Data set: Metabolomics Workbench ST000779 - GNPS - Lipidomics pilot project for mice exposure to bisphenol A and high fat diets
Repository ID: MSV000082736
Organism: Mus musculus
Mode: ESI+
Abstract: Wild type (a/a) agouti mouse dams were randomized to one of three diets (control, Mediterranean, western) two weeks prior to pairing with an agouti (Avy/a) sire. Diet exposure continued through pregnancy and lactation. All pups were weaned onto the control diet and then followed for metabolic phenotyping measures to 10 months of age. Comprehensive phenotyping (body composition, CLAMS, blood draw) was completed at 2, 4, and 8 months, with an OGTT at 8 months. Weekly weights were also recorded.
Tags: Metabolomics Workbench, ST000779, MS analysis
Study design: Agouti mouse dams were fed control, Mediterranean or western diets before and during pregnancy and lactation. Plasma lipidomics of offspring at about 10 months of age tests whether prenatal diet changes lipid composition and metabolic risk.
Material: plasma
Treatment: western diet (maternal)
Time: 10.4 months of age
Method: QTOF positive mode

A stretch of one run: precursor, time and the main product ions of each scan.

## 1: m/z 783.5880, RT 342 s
mz,intensity
184.0735,100
185.0759,15
186.0774,9
756.5557,74

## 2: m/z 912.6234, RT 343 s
mz,intensity
184.0730,9
652.5420,5
693.4877,21
817.4813,18
830.5713,22
854.5729,75
876.5554,100
912.6246,15

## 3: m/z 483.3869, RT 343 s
mz,intensity
117.0416,4
163.1102,5
165.0914,29
177.0936,5
177.1132,5
191.1110,5
205.1197,7
219.1373,4
411.3668,6
429.2167,5
429.3752,100
429.4066,4
441.9922,4
483.3892,20

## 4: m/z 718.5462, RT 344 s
mz,intensity
184.0736,100
185.0778,4
429.3737,14
483.3909,6
699.5867,8
700.5820,5
715.3442,3

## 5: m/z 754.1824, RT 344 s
mz,intensity
184.0728,78
185.0770,3
429.3722,11
483.3954,5
699.5539,4
699.5854,5
700.5980,3
717.5955,100
718.5435,52
718.5962,70

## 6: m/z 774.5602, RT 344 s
mz,intensity
184.0738,87
185.0771,16
757.5624,100
774.5694,11

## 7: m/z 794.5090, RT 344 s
mz,intensity
184.0739,3
573.4890,6
595.4729,25
719.4662,26
778.5395,100

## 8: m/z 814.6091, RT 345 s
mz,intensity
184.0735,13
756.5569,100
778.5386,12
794.5492,6
814.6099,21

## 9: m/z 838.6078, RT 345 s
mz,intensity
184.0734,21
756.5571,60
780.5576,100
814.6087,11
838.6091,27

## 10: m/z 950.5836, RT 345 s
mz,intensity
184.0734,11
756.5574,100
780.5581,29
838.6091,6
950.5889,32

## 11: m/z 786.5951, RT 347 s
mz,intensity
184.0729,32
337.2752,1
526.3315,4
527.3317,2
603.5132,1
685.5681,2
703.5758,14
726.5602,1
776.5800,40
786.6011,100

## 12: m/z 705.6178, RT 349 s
mz,intensity
184.0742,100
185.0773,37
186.0785,17
627.5376,11
687.5732,6
703.3561,4
